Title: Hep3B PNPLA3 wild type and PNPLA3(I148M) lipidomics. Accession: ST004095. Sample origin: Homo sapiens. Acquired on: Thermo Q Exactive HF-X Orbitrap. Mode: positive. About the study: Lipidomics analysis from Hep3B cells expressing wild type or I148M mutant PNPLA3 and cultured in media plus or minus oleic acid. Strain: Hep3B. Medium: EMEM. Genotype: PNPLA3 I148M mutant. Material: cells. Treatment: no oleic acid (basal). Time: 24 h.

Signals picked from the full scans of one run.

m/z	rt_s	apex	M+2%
216.923	52	6.2e5	-
261.131	52	3.8e6	-
226.951	52	2.8e6	-
258.110	52	1.3e6	-
277.105	52	8.5e5	-
305.157	52	8.0e5	-
217.105	53	7.9e6	-
414.336	53	2.1e6	-
231.120	53	7.2e5	-
213.110	54	1.2e6	-
244.133	54	6.6e5	-
245.136	54	6.1e5	-
201.110	55	8.8e5	-
209.201	56	5.9e6	-
401.326	56	1.6e6	-
239.149	56	1.3e6	-
400.319	56	1.3e6	-
271.151	56	1.0e6	-
243.120	56	8.0e5	-
256.175	56	7.2e5	-
259.151	56	6.2e5	-
398.342	57	6.3e6	4
257.136	57	4.8e6	-
251.185	57	2.6e6	-
233.078	57	1.7e6	-
431.095	57	1.0e6	-
284.118	57	9.5e5	-
431.206	57	6.7e5	-
229.141	58	4.7e6	-
254.136	58	2.1e6	-
331.209	58	2.1e6	-
315.178	58	2.0e6	10
225.139	58	1.8e6	-
315.084	58	1.5e6	-
267.157	58	1.4e6	-
224.186	58	1.3e6	32
294.155	58	1.2e6	-
448.233	58	7.8e5	-
252.180	58	6.9e5	-
235.154	58	6.8e5	-
232.154	58	6.7e5	-
309.227	58	6.3e5	-
439.353	59	2.2e6	-
207.159	59	1.8e6	-
277.128	59	1.8e6	-
269.136	59	9.1e5	-
309.167	59	7.1e5	-
310.222	59	6.4e5	-
261.110	60	7.4e6	-
429.191	61	1.1e6	-
273.091	61	1.0e6	-
232.191	61	6.5e5	-
250.178	61	6.0e5	-
322.186	63	1.8e6	-
228.196	63	1.4e6	-
259.123	63	1.0e6	-
297.133	63	8.6e5	-
447.201	63	7.7e5	-
306.290	63	7.1e5	-
239.128	63	6.2e5	-
252.217	63	6.0e5	-
357.956	65	4.0e6	58
365.316	65	1.8e6	-
318.191	65	1.3e6	-
570.930	65	1.0e6	64
229.674	65	1.0e6	-
488.264	67	5.9e6	5
446.253	67	2.3e6	-
299.183	67	1.3e6	-
473.264	67	9.2e5	-
317.136	67	8.0e5	-
503.311	67	6.2e5	-
504.277	67	5.9e5	-
474.285	67	4.5e6	5
281.138	67	4.2e6	3
488.300	67	3.1e6	5
514.316	67	1.9e6	-
338.253	67	1.4e6	-
544.363	67	1.4e6	-
322.259	67	6.0e5	-
340.212	67	6.0e5	-
294.227	68	8.4e5	-
846.441	68	7.4e5	-
225.196	70	7.6e6	-
360.180	71	2.7e6	-
332.149	71	2.6e6	-
249.206	71	7.5e5	-
751.309	71	6.8e5	-
274.274	72	3.6e6	-
315.122	72	1.1e6	-
306.149	72	6.9e5	-
353.078	73	8.9e5	-
331.249	73	8.8e5	-
288.290	74	2.9e6	-
343.295	74	2.2e6	-
230.190	74	1.0e6	-
240.232	74	8.7e5	-
313.321	77	4.7e6	-
467.384	77	8.7e5	-
272.258	78	9.1e5	-
306.264	84	4.4e6	2
250.159	84	2.2e6	-
785.651	84	1.1e6	14
230.248	84	1.0e6	-
387.191	86	1.0e6	-
388.212	88	5.8e6	4
360.180	88	3.7e6	4
288.253	88	2.8e6	-
343.154	88	2.6e6	4
479.261	88	1.5e6	4
381.110	88	1.4e6	7
474.306	88	1.2e6	-
542.324	92	6.6e5	-
430.348	92	6.4e5	-
232.112	92	6.0e5	-
298.274	93	1.2e6	-
280.263	93	1.0e6	-
312.230	93	1.0e6	-
264.175	94	3.1e6	2
291.232	94	7.7e5	-
267.172	95	4.9e6	-
298.347	96	6.3e5	-
371.327	98	6.5e5	-
378.321	98	6.1e5	-
342.167	99	1.2e6	-
579.293	100	7.7e5	11
279.159	101	6.3e6	2
301.141	101	4.6e6	2
324.217	101	2.7e6	-
317.115	101	1.2e6	7
316.321	101	6.9e5	-
732.547	102	8.3e5	-
268.263	102	6.3e5	-
468.308	104	5.8e6	4
568.340	107	9.9e5	8
512.416	108	1.3e6	-
468.389	108	8.7e5	-
526.293	109	8.1e5	-
393.329	111	6.5e5	-
544.340	113	1.9e6	6
452.277	114	1.0e6	-
332.331	115	2.3e6	-
502.293	115	1.8e6	6
425.214	115	1.3e6	-
403.232	115	8.0e5	-
448.290	115	7.7e5	-
520.340	116	1.4e6	-
482.324	126	3.0e6	4
316.285	126	1.1e6	-
326.378	129	1.2e6	-
330.336	131	9.2e5	-
746.562	131	8.9e5	-
790.588	131	6.2e5	13
339.289	132	1.2e6	-
508.340	135	1.4e6	5
302.305	135	1.7e6	-
546.355	139	7.8e5	6
527.435	140	7.1e5	-
530.348	146	7.9e5	10
394.352	147	7.0e5	-
502.316	147	6.3e5	-
688.520	148	1.0e6	10
350.326	149	1.1e6	-
400.342	150	4.2e6	5
644.494	150	1.6e6	-
438.379	150	1.3e6	-
482.405	151	1.9e6	-
311.256	151	6.6e5	-
600.468	152	2.5e6	8
452.337	152	5.8e5	-
556.442	153	3.2e6	8
499.587	153	8.9e5	-
493.123	153	8.6e5	-
478.329	153	7.4e5	-
502.347	153	6.9e5	-
534.295	154	1.4e6	-
429.261	155	1.5e6	-
991.672	155	6.7e5	-
512.416	156	3.6e6	6
313.273	157	1.1e6	-
476.275	158	1.4e6	-
452.394	158	8.3e5	-
468.389	159	3.2e6	5
496.420	159	1.4e6	-
541.450	159	5.8e5	-
424.363	160	2.1e6	38
525.859	160	6.2e5	-
532.978	161	5.9e5	-
567.355	162	9.4e5	-
492.389	162	8.6e5	-
464.358	163	8.0e6	5
544.337	163	3.7e6	4
380.337	163	1.7e6	-
469.313	163	1.6e6	-
363.310	163	1.1e6	-
760.578	163	7.5e5	-
550.374	163	7.0e5	-
681.343	164	7.0e5	-
336.311	166	7.2e5	-
486.346	167	1.1e6	-
509.334	167	7.3e5	-
628.499	168	1.3e6	-
360.362	168	1.3e6	-
502.290	168	8.3e5	-
339.289	168	6.9e5	-
594.377	168	6.8e5	-
672.525	169	1.0e6	-
716.551	169	7.6e5	-
420.332	173	9.8e5	-
598.387	174	6.3e5	-
650.439	174	6.0e5	-
682.366	175	7.9e5	-
654.332	176	1.8e6	8
637.305	176	1.6e6	8
376.263	179	1.5e6	4
480.345	183	2.0e6	-
603.497	188	1.2e6	-
402.667	188	6.5e5	-
482.361	189	2.1e6	5
622.408	190	6.3e5	-
408.293	194	3.7e6	4
402.394	194	9.0e5	-
470.215	195	7.1e5	48
468.309	196	8.5e5	-
358.368	199	2.9e6	3
536.371	200	1.3e6	6
508.376	200	7.3e5	-
554.176	208	1.2e6	33
371.101	208	6.8e5	19
369.384	217	7.5e5	-
716.552	222	1.1e6	11
672.525	225	1.6e6	9
628.499	228	2.5e6	9
650.439	229	3.6e6	8
428.373	230	1.2e6	-
584.473	232	3.3e6	7
374.363	232	8.2e5	-
540.447	237	3.9e6	6
676.454	237	1.1e6	-
562.326	238	1.2e6	-
548.359	238	8.2e5	-
530.379	238	6.2e5	-
496.421	239	3.6e6	6
547.356	241	4.1e6	-
524.417	241	1.4e6	-
524.407	241	1.3e6	-
520.881	242	7.9e5	-
527.896	242	7.5e5	-
352.245	242	6.3e5	-
341.305	243	1.4e6	-
452.394	244	2.5e6	-
504.306	244	2.1e6	-
379.282	244	2.0e6	-
464.314	244	7.0e5	-
435.368	244	6.3e5	-
550.387	245	7.7e6	8
408.368	248	1.6e6	-
391.341	248	8.1e5	-
508.340	250	2.0e6	4
364.342	254	6.7e5	-
431.384	271	1.3e6	5
430.364	272	1.8e6	4
538.387	272	1.1e6	6
228.196	272	9.6e5	-
408.308	272	9.6e5	-
226.180	272	8.3e5	-
508.376	282	1.1e6	-
466.329	289	6.5e5	-
628.195	295	1.4e6	41
510.392	295	1.3e6	-
538.387	296	2.3e6	5
430.364	300	1.0e6	5
244.191	300	6.0e5	-
228.196	301	9.9e5	-
431.384	301	8.7e5	-
284.295	319	2.6e6	-
429.210	323	1.2e6	9
424.255	324	7.1e5	-
746.675	333	3.3e6	14
745.657	334	4.8e6	-
723.601	334	3.7e6	14
725.687	334	9.1e5	-
739.573	334	6.4e5	-
465.340	340	5.9e5	-
451.361	341	5.9e5	-
422.326	346	6.4e5	-
798.587	347	7.9e6	16
819.516	347	4.4e6	20
209.081	347	2.6e6	-
279.159	347	2.4e6	-
520.436	347	1.3e6	-
787.569	347	5.8e5	-
464.337	348	2.1e6	-
435.321	349	4.8e6	-
450.357	349	1.5e6	-
464.373	349	1.3e6	-
783.574	350	8.1e5	17
393.297	357	3.9e6	4
371.315	357	1.1e6	-
416.373	358	8.7e5	-
388.342	358	6.3e5	-
578.418	360	8.9e5	-
552.402	362	3.0e6	6
536.371	365	7.2e5	-
510.355	367	9.5e5	-
718.646	370	1.3e6	11
665.598	370	2.2e6	13
760.692	370	6.6e5	18
723.601	371	7.8e6	12
683.608	371	1.9e6	16
739.574	371	1.2e6	16
745.657	372	7.8e6	-
746.673	372	3.6e6	18
699.603	372	1.6e6	-
759.672	372	5.8e5	-
683.657	373	1.3e6	-
725.688	375	1.8e6	12
704.634	375	1.7e6	-
571.461	375	9.0e5	-
926.688	375	8.1e5	-
790.589	376	7.0e5	-
367.336	377	1.2e6	-
570.457	381	2.5e6	-
614.484	381	2.3e6	-
702.536	381	1.4e6	-
401.341	381	1.1e6	-
955.709	384	7.1e5	-
702.214	385	2.5e6	49
729.225	385	7.7e5	44
746.671	391	3.3e6	-
703.540	392	6.3e5	-
699.603	393	1.7e6	-
739.574	393	1.3e6	-
662.498	393	8.4e5	-
984.729	393	6.8e5	-
723.601	394	7.8e6	13
684.612	394	1.1e6	-
703.628	395	5.1e6	-
725.687	395	1.6e6	12
745.656	396	7.4e6	-
526.431	396	2.4e6	6
658.510	396	2.0e6	-
615.487	396	8.8e5	-
312.326	397	2.0e6	-
482.405	398	1.8e6	-
681.845	402	7.3e5	-
494.360	406	2.2e6	-
438.379	406	8.6e5	-
701.192	411	6.0e5	-
538.423	415	1.4e6	-
482.324	415	1.1e6	-
463.353	417	1.2e6	-
720.541	419	6.2e5	-
859.606	422	9.9e5	-
457.271	424	1.4e6	7
441.297	425	4.8e6	6
760.693	425	6.3e5	16
464.373	426	2.0e6	6
419.315	427	4.8e6	4
746.673	428	3.2e6	-
729.650	428	1.3e6	16
352.246	428	6.4e5	-
739.887	428	6.0e5	-
665.598	428	2.4e6	15
683.608	428	2.2e6	-
718.646	428	1.6e6	13
312.326	428	1.0e6	-
683.657	429	1.2e6	-
338.341	437	2.4e6	-
470.420	437	1.0e6	-
492.402	437	9.5e5	-
360.323	437	7.4e5	-
647.512	440	6.9e5	11
344.295	446	8.4e5	-
776.232	447	1.8e6	58
803.243	447	6.7e5	66
884.543	450	7.9e6	19
385.273	450	4.8e6	3
867.517	450	1.5e6	15
889.499	450	9.2e5	17
746.664	451	3.0e6	-
729.650	451	9.7e5	-
722.533	451	7.9e5	12
772.548	452	9.6e5	-
759.672	452	6.5e5	-
606.449	454	2.8e6	8
673.528	456	2.4e6	8
564.402	456	2.1e6	5
796.548	456	5.8e5	-
810.527	457	2.0e6	15
311.258	457	9.3e5	-
650.475	460	2.7e6	10
814.559	461	1.2e6	23
580.433	463	1.2e6	8
538.387	465	1.7e6	5
836.544	475	7.7e5	-
366.373	484	6.0e5	-
661.528	488	1.6e6	9
780.554	494	6.1e5	-
822.564	495	1.2e6	-
